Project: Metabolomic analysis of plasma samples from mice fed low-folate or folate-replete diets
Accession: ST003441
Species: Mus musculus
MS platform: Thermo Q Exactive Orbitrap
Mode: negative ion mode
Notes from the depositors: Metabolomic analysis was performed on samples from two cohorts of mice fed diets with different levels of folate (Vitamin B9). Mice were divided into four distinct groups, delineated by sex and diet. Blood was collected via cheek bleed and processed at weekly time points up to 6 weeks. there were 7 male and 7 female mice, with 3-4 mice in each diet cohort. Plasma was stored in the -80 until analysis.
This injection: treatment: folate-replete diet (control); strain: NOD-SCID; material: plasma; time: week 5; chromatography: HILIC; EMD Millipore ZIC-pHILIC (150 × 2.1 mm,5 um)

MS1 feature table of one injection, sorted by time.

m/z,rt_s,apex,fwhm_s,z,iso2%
393.131,380,2.3e4,19,-,-
239.113,380,2.2e4,39,-,-
289.141,381,9.0e4,17,-,-
319.078,381,6.0e4,17,-,-
376.090,381,3.0e4,9,-,-
194.119,381,3.0e4,130,-,-
266.061,381,2.8e4,21,-,-
121.041,381,2.8e4,39,-,-
226.802,381,2.7e4,7,-,-
194.083,381,2.6e4,51,-,-
241.039,382,1.2e5,24,-,-
218.046,382,7.2e4,18,-,-
279.060,382,6.2e4,13,-,-
381.976,382,3.3e4,24,-,-
141.056,382,2.9e4,62,-,-
82.030,382,2.4e4,32,-,-
317.080,382,2.4e4,11,-,-
181.062,382,2.3e4,52,-,-
379.979,383,2.0e5,19,-,-
134.050,383,1.6e5,12,-,-
374.117,383,1.5e5,18,-,-
303.001,383,8.9e4,17,-,-
640.246,383,8.5e4,13,-,-
361.968,383,7.6e4,18,-,-
153.055,383,3.6e4,7,-,-
456.028,383,3.2e4,19,-,-
385.035,383,3.1e4,7,-,-
129.033,383,3.1e4,14,-,-
166.062,383,3.0e4,12,-,-
396.098,383,2.9e4,11,-,-
562.973,383,2.8e4,19,-,-
329.023,383,2.2e4,7,-,-
354.108,384,2.4e5,12,1,-
392.127,384,1.3e5,23,-,-
451.138,384,1.0e5,15,-,-
204.081,384,8.7e4,15,-,-
162.078,384,7.2e4,13,-,-
100.041,384,4.1e4,43,-,-
188.037,384,3.9e4,24,-,-
325.092,384,3.7e4,17,-,-
130.066,384,3.1e4,19,-,-
320.063,384,3.0e4,11,-,-
625.262,384,2.5e4,13,-,-
156.054,384,2.5e4,19,-,-
157.078,384,2.4e4,12,-,-
125.097,384,2.1e4,14,-,-
407.174,386,8.8e4,12,-,-
445.130,386,7.4e4,13,1,-
339.124,386,5.9e4,14,-,-
818.258,386,5.6e4,15,1,-
380.131,386,3.9e4,18,-,-
137.987,386,3.3e4,49,-,-
296.115,386,3.0e4,64,-,-
371.067,386,3.0e4,49,-,-
412.075,386,2.6e4,39,-,-
615.173,386,2.4e4,15,-,-
142.067,387,1.4e5,17,-,-
437.016,387,1.0e5,20,1,-
140.987,387,8.0e4,14,-,-
159.093,387,7.6e4,14,-,-
655.229,387,5.5e4,12,-,-
473.119,387,4.5e4,15,-,-
142.999,387,3.9e4,15,-,-
467.112,387,3.7e4,15,-,-
596.124,387,3.6e4,19,-,-
302.929,387,3.1e4,42,-,-
203.006,387,2.8e4,14,-,-
375.120,387,2.7e4,17,-,-
265.058,388,2.0e5,24,-,-
403.045,388,4.5e4,14,-,-
277.145,388,3.9e4,160,-,-
173.082,388,3.2e4,46,-,-
641.248,388,2.8e4,11,-,-
330.001,388,2.4e4,19,-,-
518.851,388,2.3e4,14,-,-
243.019,389,8.5e4,14,-,-
414.109,389,5.9e4,21,-,-
281.032,389,5.9e4,24,-,-
484.994,389,5.6e4,20,-,-
461.161,389,4.0e4,131,-,-
347.004,389,3.3e4,12,-,-
203.161,389,2.9e4,14,-,-
265.095,389,2.7e4,9,-,-
379.055,389,2.2e4,7,-,-
455.026,390,1.1e5,23,-,-
136.864,390,9.0e4,114,-,-
331.030,390,7.5e4,27,-,-
269.104,390,3.2e4,158,-,-
125.061,390,2.7e4,36,-,-
118.041,390,2.7e4,25,-,-
408.975,390,2.6e4,24,-,-
506.976,390,2.5e4,15,-,-
408.091,390,2.4e4,14,-,-
242.962,390,2.3e4,74,-,-
399.031,390,2.2e4,13,-,-
328.024,391,1.8e5,21,-,-
125.900,391,1.2e5,23,-,-
136.992,391,6.8e4,104,-,-
253.051,391,4.9e4,12,-,-
238.987,391,4.2e4,12,-,-
